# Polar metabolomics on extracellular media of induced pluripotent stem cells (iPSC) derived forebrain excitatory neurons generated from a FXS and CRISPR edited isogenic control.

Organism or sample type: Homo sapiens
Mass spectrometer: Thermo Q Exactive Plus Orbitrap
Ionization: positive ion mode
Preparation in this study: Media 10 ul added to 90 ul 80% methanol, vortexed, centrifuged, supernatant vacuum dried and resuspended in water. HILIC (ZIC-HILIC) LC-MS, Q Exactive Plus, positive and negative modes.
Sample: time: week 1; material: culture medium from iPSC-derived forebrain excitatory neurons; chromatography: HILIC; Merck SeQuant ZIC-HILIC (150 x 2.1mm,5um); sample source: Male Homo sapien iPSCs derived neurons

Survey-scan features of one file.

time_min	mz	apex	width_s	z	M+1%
6.27	190.051	2.4e5	42	-	-
6.27	143.082	2.1e5	39	-	-
6.27	99.056	2.0e5	39	-	-
6.27	173.071	1.9e5	27	-	-
6.27	139.087	1.5e5	33	-	-
6.27	163.098	1.3e5	29	-	-
6.27	184.072	1.2e5	16	-	-
6.27	87.056	1.1e5	27	-	-
6.27	147.055	8.0e4	26	-	-
6.27	212.033	7.1e4	13	-	-
6.27	196.097	7.0e4	23	-	-
6.27	117.066	6.7e4	26	-	-
6.27	192.102	6.0e4	26	-	-
6.27	185.107	5.7e4	19	-	-
6.27	157.061	4.8e4	10	-	-
6.30	139.018	4.0e5	32	-	-
6.30	329.064	1.9e5	27	-	-
6.30	330.061	1.5e5	37	-	-
6.30	129.066	1.3e5	35	-	-
6.30	428.149	1.1e5	9	-	-
6.30	185.071	9.4e4	30	-	-
6.30	148.087	9.3e4	37	-	-
6.30	405.199	8.6e4	16	-	-
6.30	222.112	7.1e4	16	-	-
6.30	219.080	5.8e4	19	-	-
6.30	155.093	5.4e4	10	-	-
6.30	99.075	4.1e4	16	-	-
6.30	166.065	3.5e4	6	-	-
6.32	128.954	3.7e5	13	-	-
6.32	145.076	1.3e5	29	-	-
6.32	237.196	1.1e5	40	-	-
6.32	151.087	9.9e4	36	-	-
6.32	161.092	8.7e4	35	-	-
6.32	161.071	7.3e4	26	-	-
6.32	589.193	6.0e4	12	-	-
6.32	259.190	5.2e4	23	-	-
6.32	82.014	4.4e4	12	-	-
6.34	113.071	4.0e5	25	-	-
6.34	162.113	3.0e5	14	-	-
6.34	149.023	2.9e5	47	-	-
6.34	122.072	2.2e5	35	-	-
6.34	158.154	1.4e5	37	-	-
6.34	138.066	1.2e5	30	-	-
6.34	117.103	1.2e5	37	-	-
6.34	137.065	1.2e5	40	-	-
6.34	142.123	1.2e5	35	-	-
6.34	279.159	1.1e5	42	-	-
6.34	141.051	9.6e4	19	-	-
6.34	125.038	9.3e4	32	-	-
6.34	126.055	8.7e4	22	-	-
6.34	179.093	8.2e4	30	-	-
6.34	122.081	7.8e4	25	-	-
6.34	331.059	7.6e4	24	-	-
6.34	231.098	7.2e4	10	-	-
6.34	142.098	6.4e4	23	-	-
6.34	236.149	5.9e4	13	-	-
6.34	137.059	5.2e4	9	-	-
6.34	105.066	4.9e4	14	-	-
6.37	176.092	4.8e5	16	1	9
6.37	168.138	2.6e5	43	-	-
6.37	199.087	2.3e5	33	-	-
6.37	175.087	1.9e5	33	-	-
6.37	206.025	1.5e5	45	-	-
6.37	154.098	1.1e5	37	-	-
6.37	215.082	1.1e5	30	-	-
6.37	282.120	9.2e4	16	-	-
6.37	124.041	8.0e4	16	-	-
6.37	97.040	7.5e4	30	-	-
6.37	232.040	7.0e4	25	-	-
6.37	168.113	6.5e4	30	-	-
6.37	428.275	6.1e4	20	-	-
6.37	284.197	5.9e4	19	-	-
6.37	103.087	5.3e4	20	-	-
6.37	201.102	4.6e4	16	-	-
6.37	174.055	4.3e4	12	-	-
6.39	111.092	4.6e5	35	-	-
6.39	81.045	3.0e5	217	-	-
6.39	109.076	3.0e5	45	-	-
6.39	294.599	2.4e5	13	2	23
6.39	588.191	2.0e5	16	-	-
6.39	134.071	9.3e4	30	-	-
6.39	268.104	9.2e4	33	-	-
6.39	120.066	7.7e4	16	-	-
6.39	134.081	6.0e4	19	-	-
6.39	227.114	6.0e4	13	-	-
6.39	197.128	4.9e4	20	-	-
6.39	147.092	4.8e4	12	-	-
6.39	270.218	4.7e4	10	-	-
6.39	180.077	3.8e4	9	-	-
6.42	104.107	4.2e5	63	-	-
6.42	145.134	3.3e5	43	-	-
6.42	188.128	2.7e5	23	-	-
6.42	145.097	2.1e5	66	-	-
6.42	141.066	2.0e5	40	-	-
6.42	153.102	1.9e5	40	-	-
6.42	141.102	1.7e5	43	-	-
6.42	101.108	1.7e5	42	-	-
6.42	187.108	1.6e5	17	-	-
6.42	121.076	1.5e5	33	-	-
6.42	139.123	1.5e5	49	-	-
6.42	151.098	1.2e5	35	-	-
6.42	250.093	1.2e5	33	-	-
6.42	202.043	8.4e4	10	-	-
6.42	221.075	8.2e4	13	-	-
6.42	144.113	8.1e4	27	-	-
6.42	158.081	7.0e4	22	-	-
6.42	423.182	6.9e4	14	-	-
6.42	116.090	6.4e4	12	-	-
6.42	96.064	5.6e4	23	-	-
6.42	185.092	4.9e4	7	-	-
6.42	144.928	4.8e4	12	-	-
6.42	220.056	4.4e4	12	-	-
6.42	142.134	4.3e4	7	-	-
6.44	228.086	1.3e5	12	-	-
6.44	149.082	9.4e4	35	-	-
6.44	120.102	6.5e4	26	-	-
6.44	195.113	6.2e4	17	-	-
6.44	240.142	6.0e4	25	-	-
6.44	276.082	5.6e4	14	-	-
6.44	100.040	5.3e4	20	-	-
6.44	201.160	5.1e4	30	-	-
6.44	149.060	5.0e4	12	-	-
6.47	115.123	4.1e5	36	-	-
6.47	97.076	3.9e5	14	-	-
6.47	190.107	3.7e5	53	-	-
6.47	237.091	3.3e5	6	-	-
6.47	470.143	2.9e5	6	-	-
6.47	195.121	1.5e5	40	-	-
6.47	155.154	1.2e5	17	-	-
6.47	170.081	1.0e5	23	-	-
6.47	161.096	9.1e4	29	-	-
6.47	234.185	7.1e4	20	-	-
6.47	166.123	5.4e4	10	-	-
6.47	185.129	5.1e4	9	-	-
6.47	169.142	4.9e4	17	-	-
6.49	245.161	2.0e5	22	-	-
6.49	76.076	1.5e5	46	-	-
6.49	114.066	1.2e5	37	-	-
6.49	187.116	1.0e5	32	-	-
6.49	313.176	9.1e4	35	-	-
6.49	217.118	6.8e4	7	-	-
6.49	119.049	5.5e4	7	-	-
6.49	140.071	3.8e4	20	-	-
6.51	198.080	1.7e5	26	-	-
6.51	189.123	1.2e5	26	-	-
6.51	383.217	1.1e5	14	-	-
6.51	190.013	1.0e5	14	-	-
6.51	170.065	8.6e4	27	-	-
6.51	488.395	7.2e4	13	-	-
6.51	165.114	7.0e4	16	-	-
6.51	178.108	6.6e4	25	-	-
6.54	156.042	4.6e5	7	-	-
6.54	130.123	2.8e5	47	-	-
6.54	356.218	2.7e5	19	-	-
6.54	127.050	2.7e5	14	-	-
6.54	182.085	2.3e5	13	-	-
6.54	144.102	2.0e5	53	-	-
6.54	72.077	1.9e5	11	-	-
6.54	301.111	1.4e5	11	-	-
6.54	500.297	1.3e5	16	-	-
6.54	154.053	1.2e5	10	-	-
6.54	171.117	7.7e4	10	-	-
6.54	145.069	7.4e4	35	-	-
6.56	222.116	3.2e5	19	-	-
6.56	72.085	3.0e5	13	-	-
6.56	238.086	2.9e5	14	-	-
6.56	222.109	2.5e5	16	-	-
6.56	405.116	1.7e5	14	-	-
6.56	256.059	1.3e5	13	-	-
6.56	375.215	1.1e5	11	-	-
6.56	180.102	1.0e5	39	-	-
6.56	288.192	9.5e4	7	-	-
6.56	105.074	9.5e4	29	-	-
6.56	128.090	8.2e4	32	-	-
6.56	279.093	6.6e4	13	-	-
6.56	176.139	6.5e4	9	-	-
6.58	314.139	4.5e5	13	-	-
6.58	76.095	4.2e5	14	-	-
6.58	298.161	3.5e5	13	-	-
6.58	72.101	2.1e5	16	-	-
6.58	320.143	1.2e5	14	-	-
6.58	260.113	1.1e5	9	-	-
6.58	72.092	7.8e4	6	-	-
6.61	96.081	4.1e5	11	-	-
6.61	118.100	3.8e5	9	-	-
6.61	118.093	3.6e5	14	-	-
6.61	118.045	3.6e5	14	-	-
6.61	118.098	3.5e5	11	-	-
6.61	72.084	3.4e5	11	-	-
6.61	72.062	2.9e5	13	-	-
6.61	72.088	2.7e5	6	-	-
6.61	374.213	2.4e5	13	-	-
6.61	72.086	1.8e5	13	-	-
6.61	271.129	1.7e5	13	-	-
6.61	293.080	1.5e5	13	-	-
6.61	277.191	1.4e5	16	-	-
6.61	336.120	1.3e5	13	-	-
6.61	198.112	1.2e5	40	-	-
6.61	190.144	1.2e5	22	-	-
6.61	131.061	1.0e5	25	-	-
6.61	193.095	9.7e4	13	-	-
6.61	204.066	9.5e4	37	-	-
6.61	94.066	8.8e4	22	-	-
6.61	396.196	7.2e4	13	-	-
6.63	278.123	5.0e5	14	-	-
6.63	73.078	4.9e5	14	-	-
6.63	291.085	4.8e5	11	-	-
6.63	127.123	2.2e5	16	-	-
6.63	313.067	2.1e5	11	-	-
6.63	118.129	2.0e5	10	-	-
6.63	300.105	1.5e5	13	-	-
6.63	246.181	1.2e5	13	-	-
6.63	446.168	9.0e4	11	-	-
6.63	112.100	8.2e4	11	-	-
6.63	210.113	8.0e4	42	-	-
6.63	329.102	7.3e4	9	-	-
6.66	118.099	5.0e5	13	-	-
6.66	222.097	2.9e5	14	-	-
6.66	196.058	2.3e5	14	-	-
6.66	100.076	2.2e5	60	-	-
6.66	146.081	1.8e5	50	-	-
6.66	188.092	1.6e5	13	-	-
6.66	81.053	8.6e4	11	-	-
6.66	407.112	7.1e4	13	-	-
6.68	272.020	7.6e4	11	-	-
6.78	330.116	2.5e5	14	-	-
6.78	364.100	2.2e5	19	-	-
6.80	158.096	2.8e5	11	-	-
6.82	269.081	4.8e5	13	-	-
6.82	390.148	4.7e5	16	-	-
6.82	182.092	2.8e5	24	-	-
6.82	91.030	2.1e5	10	-	-
6.85	483.230	3.2e5	16	-	-
6.85	406.126	2.5e5	16	-	-
6.85	365.105	1.9e5	29	-	-
6.85	116.681	1.8e5	21	-	-
6.87	327.158	4.3e5	30	-	-
6.87	309.035	3.1e5	14	-	-
6.87	287.053	2.9e5	9	-	-
6.87	297.080	2.7e5	23	-	-
6.87	294.130	2.5e5	20	-	-
6.87	240.588	2.4e5	18	-	-
6.89	98.060	5.2e5	23	-	-
6.89	499.207	2.4e5	14	-	-
6.89	142.086	2.4e5	42	-	-
6.89	231.134	1.5e5	21	-	-
6.92	92.037	4.2e5	204	-	-
6.92	71.063	4.0e5	18	-	-
6.92	236.072	2.7e5	33	-	-
6.92	71.073	1.2e5	17	-	-
6.94	74.079	2.7e5	18	-	-
6.94	220.093	1.8e5	16	-	-
6.96	118.071	2.5e5	9	-	-
6.96	437.133	1.8e5	16	-	-
6.96	72.073	1.6e5	31	-	-
6.96	105.045	1.5e5	7	-	-
6.99	91.055	4.9e5	21	-	-
6.99	501.166	2.2e5	9	-	-
7.01	473.165	4.1e5	13	-	-
7.01	355.146	3.8e5	13	-	-
7.01	257.147	3.2e5	40	-	-
7.01	95.050	2.8e5	19	-	-
7.01	371.123	2.7e5	17	-	-
7.01	84.045	1.8e5	24	-	-
7.01	457.201	1.8e5	11	-	-
7.01	377.128	1.5e5	9	-	-
7.01	219.111	1.4e5	14	-	-
7.04	226.045	3.6e5	23	-	-
7.04	451.183	3.5e5	14	-	-
7.04	188.101	2.7e5	17	-	-
7.08	147.076	5.0e5	16	-	-
7.08	283.132	4.9e5	23	-	-
7.08	143.082	2.9e5	46	-	-
7.08	116.095	1.1e5	9	-	-
7.11	252.048	1.7e5	33	-	-
7.11	158.096	1.7e5	9	-	-
7.11	121.065	1.1e5	7	-	-
7.13	277.062	5.1e5	6	-	-
7.13	205.097	4.0e5	6	-	-
7.13	146.980	3.8e5	17	-	-
7.13	186.112	3.5e5	52	-	-
7.13	156.991	3.4e5	20	-	-
7.13	186.124	1.3e5	35	-	-
7.13	208.133	1.0e5	22	-	-
7.13	143.118	8.5e4	12	-	-
7.16	170.092	7.8e4	39	-	-
7.16	236.082	6.7e4	14	-	-
7.20	162.104	4.7e5	14	-	-
7.20	344.134	2.3e5	12	-	-
7.20	201.123	2.2e5	13	-	-
7.20	220.040	1.0e5	16	-	-
7.20	150.092	8.9e4	10	-	-
7.20	316.046	8.9e4	16	-	-
7.20	200.027	6.9e4	12	-	-
7.20	164.070	5.4e4	9	-	-
7.20	173.071	4.9e4	20	-	-
7.23	218.102	4.8e5	20	1	14
7.23	172.097	3.7e5	45	1	13
7.23	124.041	1.2e5	10	-	-
7.23	155.118	1.2e5	36	-	-
7.23	333.169	8.9e4	10	-	-
7.23	257.113	6.8e4	10	-	-
7.23	279.191	6.6e4	13	-	-
7.23	137.107	6.4e4	27	-	-
7.23	147.055	5.6e4	22	-	-
7.23	133.080	5.1e4	35	-	-
7.25	112.087	3.6e5	14	-	-
7.25	162.099	1.5e5	9	-	-
7.25	162.130	1.3e5	6	-	-
7.25	366.116	1.2e5	9	-	-
7.25	203.223	9.6e4	26	-	-
7.25	180.102	8.9e4	46	-	-
7.25	106.053	6.6e4	33	-	-
7.25	128.090	5.8e4	22	-	-
7.25	171.117	5.1e4	7	-	-
7.25	164.082	4.3e4	7	-	-
7.25	150.055	3.8e4	25	-	-
7.25	163.132	3.2e4	7	-	-
7.28	102.092	3.3e5	17	-	-
7.28	103.039	2.0e5	14	-	-
7.28	125.038	1.2e5	27	-	-
7.28	137.984	5.9e4	10	-	-
7.28	166.065	5.8e4	23	-	-
7.28	85.029	5.2e4	13	-	-
7.28	204.102	4.5e4	14	-	-
7.28	150.128	4.2e4	19	-	-
7.30	128.954	5.1e5	13	-	-
7.30	164.067	3.0e5	27	-	-
7.30	158.096	1.7e5	10	-	-
7.30	118.082	1.3e5	12	-	-
7.30	139.087	1.3e5	38	-	-
7.30	204.067	1.1e5	14	-	-
7.30	315.048	9.7e4	17	-	-
7.30	184.095	8.5e4	20	-	-
7.30	154.134	7.2e4	17	-	-
7.30	167.093	6.3e4	26	-	-
7.30	262.091	6.1e4	9	-	-
7.30	107.050	4.8e4	35	-	-
7.30	180.138	4.8e4	16	-	-
7.30	168.113	4.7e4	20	-	-
7.30	200.165	4.5e4	35	-	-
7.30	175.108	4.3e4	19	-	-
7.32	163.110	4.3e5	13	-	-
7.32	224.113	3.0e5	13	-	-
7.32	97.992	2.9e5	30	-	-
7.32	160.133	1.8e5	14	-	-
7.32	173.092	1.8e5	20	-	-
7.32	87.092	1.4e5	53	-	-
7.32	243.109	1.0e5	10	-	-
7.32	89.108	1.0e5	19	-	-
7.32	200.068	9.5e4	12	-	-
7.32	237.196	9.1e4	38	-	-
7.32	144.928	7.2e4	16	-	-
7.32	210.113	7.0e4	69	-	-
7.32	122.007	6.8e4	12	-	-
7.32	148.043	6.6e4	12	-	-
7.32	202.922	5.6e4	10	-	-
7.32	112.112	5.2e4	39	-	-
7.32	91.095	5.0e4	30	-	-
7.32	149.060	4.6e4	20	-	-
7.32	168.149	4.3e4	32	-	-
7.32	115.964	4.1e4	10	-	-
7.32	245.150	4.1e4	10	-	-
7.32	84.056	3.7e4	14	-	-
7.35	225.131	3.3e5	95	-	-
7.35	162.132	1.6e5	13	-	-
7.35	162.094	1.5e5	13	-	-
7.35	188.035	1.5e5	12	-	-
7.35	148.097	1.4e5	112	-	-
7.35	162.127	1.3e5	14	-	-
7.35	146.118	1.3e5	17	-	-
7.35	405.199	1.0e5	16	-	-
7.35	141.102	1.0e5	36	-	-
7.35	133.097	6.8e4	56	-	-
7.35	174.112	5.4e4	25	-	-
7.35	221.075	5.2e4	13	-	-
7.35	112.059	4.5e4	29	-	-
7.35	129.139	4.3e4	14	-	-
7.35	140.107	4.3e4	46	-	-
7.35	134.060	4.0e4	9	-	-
7.37	116.107	3.0e5	20	-	-
7.37	129.102	2.6e5	82	-	-
7.37	101.108	2.6e5	88	-	-
7.37	99.056	1.8e5	52	-	-
7.37	213.123	1.7e5	17	-	-
7.37	115.123	1.5e5	32	-	-
7.37	169.076	1.0e5	23	-	-
7.37	128.082	9.8e4	23	-	-
7.37	137.082	9.7e4	19	-	-
7.37	119.084	9.4e4	95	-	-
7.37	126.103	8.7e4	14	-	-
7.37	210.134	7.1e4	33	-	-
7.37	82.014	7.0e4	25	-	-
7.37	155.154	6.8e4	16	-	-
7.37	172.112	6.4e4	52	-	-
7.37	162.136	6.0e4	9	-	-
7.37	179.093	5.3e4	33	-	-
7.37	393.298	4.9e4	14	-	-
7.37	183.092	4.9e4	17	-	-
7.37	105.070	4.7e4	45	-	-
